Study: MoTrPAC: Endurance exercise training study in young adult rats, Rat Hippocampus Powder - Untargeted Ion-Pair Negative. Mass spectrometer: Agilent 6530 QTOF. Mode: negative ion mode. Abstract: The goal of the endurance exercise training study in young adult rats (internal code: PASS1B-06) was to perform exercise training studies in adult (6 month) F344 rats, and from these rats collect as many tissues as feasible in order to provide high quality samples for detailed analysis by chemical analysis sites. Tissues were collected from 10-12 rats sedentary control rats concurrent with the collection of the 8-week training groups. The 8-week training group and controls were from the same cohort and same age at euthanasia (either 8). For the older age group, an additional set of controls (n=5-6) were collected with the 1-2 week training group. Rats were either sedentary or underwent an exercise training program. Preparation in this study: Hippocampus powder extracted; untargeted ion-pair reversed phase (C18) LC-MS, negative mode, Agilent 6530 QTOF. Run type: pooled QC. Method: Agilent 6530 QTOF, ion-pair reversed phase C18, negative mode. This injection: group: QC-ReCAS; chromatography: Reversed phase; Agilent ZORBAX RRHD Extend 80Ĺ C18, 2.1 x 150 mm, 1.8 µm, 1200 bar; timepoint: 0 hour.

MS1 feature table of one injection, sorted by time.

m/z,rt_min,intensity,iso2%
647.034,13.37,2.1e3,-
593.026,13.37,2.1e3,-
853.052,13.37,2.0e3,-
603.025,13.37,1.8e3,-
607.029,13.37,1.7e3,-
575.028,13.37,1.6e3,-
883.053,13.37,1.6e3,-
704.054,13.37,1.5e3,-
614.030,13.37,1.5e3,-
718.037,13.37,1.4e3,-
806.040,13.37,1.4e3,-
594.029,13.37,1.4e3,-
891.046,13.37,1.4e3,-
514.000,13.37,9.4e2,-
969.061,13.37,9.0e2,-
689.039,13.39,2.8e3,-
707.041,13.39,2.7e3,-
767.051,13.39,2.5e3,107
611.034,13.39,2.2e3,-
885.050,13.39,2.0e3,-
875.054,13.39,1.9e3,-
605.015,13.39,1.7e3,-
905.056,13.39,1.6e3,-
899.049,13.39,1.6e3,-
533.021,13.39,1.2e3,-
844.051,13.39,1.2e3,-
722.056,13.39,1.2e3,-
856.061,13.39,1.2e3,-
896.048,13.39,8.9e2,-
811.050,13.41,3.0e3,-
691.037,13.41,2.4e3,-
688.040,13.41,1.8e3,-
865.046,13.41,1.8e3,-
672.043,13.41,1.7e3,-
901.057,13.41,1.6e3,-
674.044,13.41,1.5e3,-
776.058,13.41,1.3e3,-
927.069,13.41,1.1e3,-
959.065,13.41,1.1e3,-
695.030,13.42,2.7e3,-
743.040,13.42,2.7e3,-
849.061,13.42,2.3e3,-
887.060,13.42,2.0e3,-
851.054,13.42,1.9e3,-
596.002,13.42,1.6e3,-
557.021,13.42,1.5e3,-
933.061,13.42,1.4e3,-
505.014,13.42,1.4e3,-
636.027,13.42,1.4e3,-
513.993,13.42,1.3e3,-
566.024,13.42,1.2e3,-
537.343,13.42,1.2e3,-
600.020,13.42,1.2e3,-
816.046,13.42,1.1e3,-
916.054,13.42,1.1e3,-
935.049,13.42,1.1e3,-
620.035,13.42,1.0e3,-
751.041,13.44,3.0e3,-
669.028,13.44,2.9e3,-
719.040,13.44,2.8e3,98
675.031,13.44,2.8e3,-
765.043,13.44,2.8e3,-
783.044,13.44,2.6e3,-
837.051,13.44,2.4e3,89
857.052,13.44,2.4e3,-
458.240,13.44,2.4e3,-
847.052,13.44,2.1e3,-
581.026,13.44,2.0e3,-
873.051,13.44,2.0e3,-
859.062,13.44,1.8e3,-
609.030,13.44,1.7e3,-
514.285,13.44,1.7e3,-
732.040,13.44,1.6e3,-
881.066,13.44,1.6e3,-
895.060,13.44,1.5e3,-
660.040,13.44,1.5e3,-
770.063,13.44,1.4e3,-
854.054,13.44,1.4e3,-
644.031,13.44,1.2e3,-
927.050,13.44,1.0e3,-
880.052,13.44,9.6e2,-
904.060,13.44,9.2e2,-
715.039,13.46,3.2e3,74
709.038,13.46,3.2e3,-
683.033,13.46,3.1e3,-
673.035,13.46,3.0e3,-
801.047,13.46,2.7e3,-
623.021,13.46,2.3e3,-
891.058,13.46,2.2e3,-
855.055,13.46,2.1e3,-
845.053,13.46,2.1e3,-
867.057,13.46,1.9e3,-
579.027,13.46,1.9e3,-
680.046,13.46,1.9e3,-
877.065,13.46,1.5e3,-
889.063,13.46,1.5e3,-
788.047,13.46,1.5e3,-
909.071,13.46,1.4e3,-
808.063,13.46,1.4e3,-
561.025,13.46,1.4e3,-
658.042,13.46,1.3e3,-
634.042,13.46,1.3e3,-
668.024,13.46,1.2e3,-
943.057,13.46,1.2e3,-
529.009,13.46,1.1e3,-
957.063,13.46,9.9e2,-
906.051,13.46,9.1e2,-
737.039,13.47,3.3e3,-
785.048,13.47,2.6e3,-
755.043,13.47,2.6e3,-
829.055,13.47,2.4e3,-
605.023,13.47,2.3e3,-
825.048,13.47,2.2e3,-
869.063,13.47,2.2e3,72
631.031,13.47,2.1e3,-
613.027,13.47,2.1e3,-
617.022,13.47,1.9e3,-
573.017,13.47,1.6e3,-
824.050,13.47,1.4e3,-
704.040,13.47,1.2e3,-
100.934,13.47,9.7e2,-
555.354,13.49,3.4e3,-
701.033,13.49,3.2e3,-
753.044,13.49,2.8e3,-
713.032,13.49,2.7e3,-
725.043,13.49,2.6e3,-
621.028,13.49,2.2e3,-
825.059,13.49,2.1e3,-
635.032,13.49,2.0e3,-
766.054,13.49,2.0e3,-
742.045,13.49,1.9e3,-
583.026,13.49,1.9e3,-
593.032,13.49,1.8e3,-
680.037,13.49,1.7e3,-
903.052,13.49,1.6e3,-
893.057,13.49,1.5e3,-
642.045,13.49,1.4e3,-
712.040,13.49,1.4e3,-
911.057,13.49,1.3e3,-
525.007,13.49,1.2e3,-
939.061,13.49,1.1e3,-
918.079,13.49,1.0e3,-
727.035,13.51,3.0e3,90
757.042,13.51,2.7e3,-
681.029,13.51,2.4e3,-
815.049,13.51,2.3e3,-
708.033,13.51,2.2e3,-
692.041,13.51,2.1e3,-
813.056,13.51,2.0e3,-
698.040,13.51,1.9e3,-
551.024,13.51,1.7e3,-
881.054,13.51,1.7e3,-
591.026,13.51,1.6e3,-
820.058,13.51,1.5e3,-
700.040,13.51,1.5e3,-
686.031,13.51,1.4e3,-
646.028,13.51,1.4e3,-
800.051,13.51,1.4e3,-
541.013,13.51,1.3e3,-
648.039,13.51,1.3e3,-
545.014,13.51,1.3e3,-
654.039,13.51,1.3e3,-
848.051,13.51,1.3e3,-
888.051,13.51,1.2e3,-
563.025,13.51,1.2e3,-
698.104,13.51,1.0e3,-
616.026,13.51,1.0e3,-
967.067,13.51,9.1e2,-
809.042,13.52,2.5e3,-
849.049,13.52,2.0e3,-
629.037,13.52,1.9e3,-
603.020,13.52,1.9e3,-
706.047,13.52,1.9e3,-
599.017,13.52,1.7e3,-
591.016,13.52,1.6e3,-
656.046,13.52,1.5e3,-
899.060,13.52,1.5e3,-
644.043,13.52,1.3e3,-
640.036,13.52,1.3e3,-
919.063,13.52,1.3e3,-
906.071,13.52,1.2e3,-
535.018,13.52,1.1e3,-
626.026,13.52,1.1e3,-
955.082,13.52,9.8e2,-
791.043,13.54,3.1e3,-
695.036,13.54,2.8e3,-
747.043,13.54,2.6e3,-
464.301,13.54,2.6e3,-
841.049,13.54,2.3e3,-
859.055,13.54,2.3e3,-
623.027,13.54,2.0e3,-
734.054,13.54,1.8e3,-
527.298,13.54,1.7e3,-
889.052,13.54,1.5e3,-
897.055,13.54,1.5e3,-
832.050,13.54,1.5e3,-
822.057,13.54,1.4e3,-
828.059,13.54,1.3e3,-
856.054,13.54,1.1e3,-
565.020,13.54,1.1e3,-
917.060,13.54,1.1e3,-
733.037,13.56,3.3e3,-
677.032,13.56,2.8e3,92
711.041,13.56,2.7e3,-
723.040,13.56,2.7e3,-
781.047,13.56,2.6e3,-
761.042,13.56,2.6e3,-
687.030,13.56,2.6e3,-
619.021,13.56,2.5e3,-
749.053,13.56,2.5e3,-
637.026,13.56,2.4e3,-
735.041,13.56,2.4e3,-
767.041,13.56,2.3e3,-
627.024,13.56,2.1e3,-
726.038,13.56,1.9e3,-
730.052,13.56,1.7e3,-
746.038,13.56,1.7e3,-
834.061,13.56,1.7e3,-
814.053,13.56,1.6e3,-
732.051,13.56,1.4e3,-
632.029,13.56,1.3e3,-
537.009,13.56,1.3e3,-
521.007,13.56,1.2e3,-
929.048,13.56,1.2e3,-
882.064,13.56,1.2e3,-
894.058,13.56,9.8e2,-
517.010,13.56,9.8e2,-
505.007,13.56,9.2e2,-
665.036,13.57,3.2e3,-
817.047,13.57,2.8e3,84
739.042,13.57,2.8e3,-
693.037,13.57,2.7e3,-
699.028,13.57,2.6e3,-
663.031,13.57,2.6e3,-
799.046,13.57,2.6e3,-
691.045,13.57,2.6e3,-
843.054,13.57,2.2e3,-
861.055,13.57,2.1e3,-
879.055,13.57,2.0e3,-
643.022,13.57,1.9e3,-
662.046,13.57,1.7e3,-
569.015,13.57,1.6e3,-
575.022,13.57,1.5e3,-
913.056,13.57,1.4e3,-
628.039,13.57,1.2e3,-
878.060,13.57,1.2e3,-
886.084,13.57,1.1e3,-
416.276,13.57,1.1e3,-
610.029,13.57,1.0e3,-
554.017,13.57,9.0e2,-
741.042,13.59,3.3e3,-
775.047,13.59,2.9e3,95
787.047,13.59,2.6e3,-
823.050,13.59,2.5e3,-
839.049,13.59,2.4e3,-
655.028,13.59,2.3e3,-
835.049,13.59,2.3e3,-
808.052,13.59,1.8e3,-
784.057,13.59,1.6e3,-
728.046,13.59,1.6e3,-
718.044,13.59,1.5e3,-
686.036,13.59,1.4e3,-
660.044,13.59,1.3e3,-
903.063,13.59,1.2e3,-
305.023,13.59,1.1e3,-
651.029,13.61,3.3e3,-
707.038,13.61,2.6e3,-
803.045,13.61,2.6e3,-
649.025,13.61,2.5e3,-
671.034,13.61,2.3e3,-
647.030,13.61,2.2e3,-
635.023,13.61,2.1e3,-
760.040,13.61,2.1e3,-
694.044,13.61,1.9e3,-
790.057,13.61,1.8e3,-
774.051,13.61,1.8e3,-
557.002,13.61,1.8e3,-
834.051,13.61,1.7e3,-
589.021,13.61,1.7e3,-
595.028,13.61,1.7e3,-
611.027,13.61,1.5e3,-
812.042,13.61,1.5e3,-
704.049,13.61,1.5e3,-
772.063,13.61,1.5e3,-
891.068,13.61,1.4e3,-
915.058,13.61,1.4e3,-
872.047,13.61,1.2e3,-
624.035,13.61,1.2e3,-
642.028,13.61,1.2e3,-
951.065,13.61,1.1e3,-
797.049,13.62,2.8e3,-
821.051,13.62,2.8e3,-
805.047,13.62,2.7e3,-
795.040,13.62,2.6e3,-
731.037,13.62,2.4e3,-
763.041,13.62,2.3e3,-
865.062,13.62,1.8e3,-
873.049,13.62,1.8e3,-
682.029,13.62,1.6e3,-
736.048,13.62,1.6e3,-
724.045,13.62,1.6e3,-
630.029,13.62,1.4e3,-
860.056,13.62,1.4e3,-
910.060,13.62,1.0e3,-
604.022,13.62,9.8e2,-
445.199,13.64,3.6e3,-
757.037,13.64,3.1e3,-
769.048,13.64,3.0e3,86
719.028,13.64,3.0e3,-
813.045,13.64,2.8e3,-
765.035,13.64,2.7e3,-
721.033,13.64,2.6e3,-
655.020,13.64,2.4e3,-
779.038,13.64,2.4e3,-
696.037,13.64,1.9e3,-
786.048,13.64,1.8e3,-
885.060,13.64,1.6e3,-
826.047,13.64,1.6e3,-
768.046,13.64,1.6e3,-
782.046,13.64,1.5e3,-
684.038,13.64,1.5e3,-
676.047,13.64,1.4e3,-
784.043,13.64,1.4e3,-
402.296,13.64,1.3e3,-
533.014,13.64,1.1e3,-
667.031,13.66,2.2e3,-
835.063,13.66,1.6e3,-
653.034,13.66,1.5e3,-
895.067,13.66,1.5e3,-
820.046,13.66,1.4e3,-
674.035,13.66,1.3e3,-
949.057,13.66,1.1e3,-
1166.695,13.67,3.2e3,-
703.033,13.67,2.1e3,-
756.047,13.67,2.0e3,-
593.020,13.67,1.9e3,-
706.036,13.67,1.9e3,-
710.044,13.67,1.9e3,-
752.052,13.67,1.8e3,-
732.040,13.67,1.5e3,-
830.056,13.67,1.4e3,-
901.071,13.67,1.4e3,-
579.015,13.67,1.4e3,-
800.058,13.67,1.4e3,-
854.061,13.67,1.4e3,-
911.044,13.67,1.3e3,-
650.024,13.67,1.3e3,-
937.047,13.67,1.1e3,-
929.054,13.67,9.7e2,-
932.071,13.67,9.1e2,-
807.042,13.69,2.6e3,-
725.034,13.69,2.4e3,-
825.058,13.69,2.3e3,-
709.030,13.69,2.1e3,-
806.054,13.69,2.0e3,-
444.162,13.69,1.8e3,-
583.021,13.69,1.6e3,-
875.063,13.69,1.5e3,-
768.056,13.69,1.5e3,-
858.060,13.69,1.4e3,-
852.057,13.69,1.4e3,-
569.023,13.69,1.3e3,-
856.041,13.69,1.2e3,-
573.003,13.69,1.1e3,-
526.165,13.69,1.0e3,-
451.306,13.71,2.7e3,-
833.055,13.71,2.7e3,-
713.026,13.71,2.3e3,-
645.025,13.71,2.2e3,-
697.029,13.71,2.1e3,-
754.051,13.71,2.1e3,-
691.032,13.71,2.0e3,-
651.022,13.71,2.0e3,-
781.049,13.71,1.7e3,-
866.059,13.71,1.7e3,-
824.058,13.71,1.7e3,-
730.041,13.71,1.7e3,-
864.071,13.71,1.6e3,-
746.050,13.71,1.6e3,-
666.031,13.71,1.5e3,-
828.056,13.71,1.4e3,-
844.052,13.71,1.2e3,-
430.292,13.71,1.1e3,-
942.080,13.71,1.0e3,-
904.054,13.71,9.1e2,-
793.047,13.72,3.4e3,-
759.041,13.72,2.5e3,-
639.022,13.72,2.2e3,-
748.047,13.72,1.9e3,-
780.052,13.72,1.9e3,-
661.021,13.72,1.8e3,-
786.057,13.72,1.8e3,-
855.051,13.72,1.8e3,-
788.053,13.72,1.7e3,-
702.043,13.72,1.4e3,-
603.015,13.72,1.2e3,-
740.048,13.74,2.0e3,-
712.043,13.74,1.7e3,-
796.052,13.74,1.7e3,-
820.063,13.74,1.6e3,-
